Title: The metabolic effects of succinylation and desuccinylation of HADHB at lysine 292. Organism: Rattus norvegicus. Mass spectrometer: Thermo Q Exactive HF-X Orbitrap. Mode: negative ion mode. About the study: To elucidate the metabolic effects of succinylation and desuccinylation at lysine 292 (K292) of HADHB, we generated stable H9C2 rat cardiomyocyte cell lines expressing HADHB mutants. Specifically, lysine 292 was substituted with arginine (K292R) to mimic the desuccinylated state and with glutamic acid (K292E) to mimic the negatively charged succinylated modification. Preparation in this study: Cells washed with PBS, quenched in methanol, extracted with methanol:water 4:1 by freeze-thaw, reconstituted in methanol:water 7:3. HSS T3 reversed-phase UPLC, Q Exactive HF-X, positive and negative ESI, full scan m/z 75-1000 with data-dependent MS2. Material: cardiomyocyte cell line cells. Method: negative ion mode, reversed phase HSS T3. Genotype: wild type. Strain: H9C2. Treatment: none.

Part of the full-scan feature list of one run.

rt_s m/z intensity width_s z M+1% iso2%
156 272.8418 5.6e5 20 - - -
156 435.1331 4.7e5 14 - - -
156 334.8421 4.7e5 21 - - -
156 127.0004 4.6e5 36 - - -
156 293.0614 4.6e5 8 - - -
156 180.0658 4.5e5 23 - - -
156 214.0324 4.0e5 8 - - -
157 160.8413 2.8e6 62 - - -
157 162.8381 2.7e6 63 - - -
157 782.1332 1.1e6 17 - - -
157 129.0369 8.0e5 20 - - -
157 387.0266 5.4e5 27 - - -
157 236.0411 5.1e5 3 - - -
157 133.0496 4.3e5 29 - - -
157 194.9364 4.1e5 46 - - -
157 390.5618 3.6e6 8 2 33 -
157 164.8351 1.0e6 18 - - -
157 282.9564 8.0e5 16 - - -
157 309.4587 4.4e5 11 - - -
158 434.1307 2.1e6 11 - - -
158 198.9747 8.2e5 45 - - -
158 144.0291 4.7e5 6 - - -
159 400.2196 6.9e5 4 - - -
159 426.1442 5.3e5 7 - - -
159 404.5566 5.1e5 14 - - -
159 399.2722 4.8e5 4 - - -
159 327.9348 4.2e5 11 - - -
160 607.2940 1.7e6 5 - - -
160 386.1131 1.4e6 7 - - -
160 309.0311 9.4e5 5 - - -
160 298.9304 6.4e5 35 - - -
160 163.0756 4.3e5 27 - - -
160 336.0522 4.3e5 4 - - -
160 394.0570 2.6e6 5 - - -
160 273.0546 1.8e6 5 - - -
160 208.9822 9.1e5 57 - - -
160 359.0774 7.2e5 6 - - -
160 454.5716 7.1e5 14 - - -
160 107.0353 5.9e5 4 - - -
160 215.9813 4.8e5 20 - - -
160 618.9216 4.6e5 17 - - -
161 83.0241 4.8e6 9 - - -
161 106.0398 2.3e6 9 - - -
161 404.0555 1.1e6 25 - - -
161 258.9133 7.3e5 38 - - -
161 344.1815 7.0e5 9 - - -
161 86.0237 6.6e5 39 - - -
161 99.0189 4.5e5 22 - - -
162 117.0738 4.9e5 26 - - -
162 297.9447 4.9e5 12 - - -
163 577.2782 2.6e6 5 1 39 -
163 588.2191 5.5e5 5 - - -
163 403.5545 3.9e6 23 - - -
163 316.1880 1.6e6 5 - - -
163 188.0921 1.4e6 7 - - -
163 96.9753 1.1e6 14 - - -
163 219.1073 1.1e6 5 - - -
164 138.0553 1.2e6 7 - - -
164 328.0590 4.3e5 20 - - -
165 794.2948 7.8e5 8 - - -
165 815.2859 4.4e5 5 - - -
166 793.2982 1.8e6 6 1 36 -
166 300.1932 1.1e6 6 - - -
166 124.0394 9.0e5 113 - - -
166 96.9552 4.1e5 6 - - -
166 385.1530 3.7e6 7 2 41 -
166 218.1029 1.3e6 13 - - -
166 422.1067 7.6e5 5 - - -
166 385.1283 6.0e5 5 - - -
167 338.9875 4.9e5 38 - - -
168 110.0235 6.4e5 21 - - -
168 648.3190 5.4e5 5 - - -
168 515.2210 5.1e5 5 - - -
169 252.1005 1.2e6 5 - - -
169 196.0102 8.4e5 10 - - -
169 329.1231 6.1e5 7 - - -
169 399.5682 5.4e5 10 - - -
169 141.0286 4.8e5 19 - - -
169 860.3959 1.1e6 5 - - -
170 157.0496 3.4e6 11 - - -
170 273.1273 1.2e6 5 - - -
170 385.2065 5.9e5 4 - - -
170 261.9610 5.2e5 18 - - -
170 490.2335 4.8e5 3 - - -
170 170.0443 4.3e5 50 - - -
171 404.1481 4.7e6 13 - - -
171 638.4218 1.1e6 5 - - -
171 201.0763 7.6e5 31 - - -
171 370.5789 7.4e5 10 - - -
171 422.1587 6.9e5 12 - - -
171 361.1624 4.2e5 5 - - -
171 389.2895 4.0e5 7 - - -
172 137.0233 3.1e6 12 - - -
172 387.2232 5.2e5 8 - - -
172 282.9675 5.7e5 13 - - -
172 189.0763 4.1e5 23 - - -
173 405.1521 8.1e5 14 - - -
173 426.1307 6.6e5 14 - - -
173 179.0132 5.4e5 22 - - -
173 210.9091 5.1e5 93 - - -
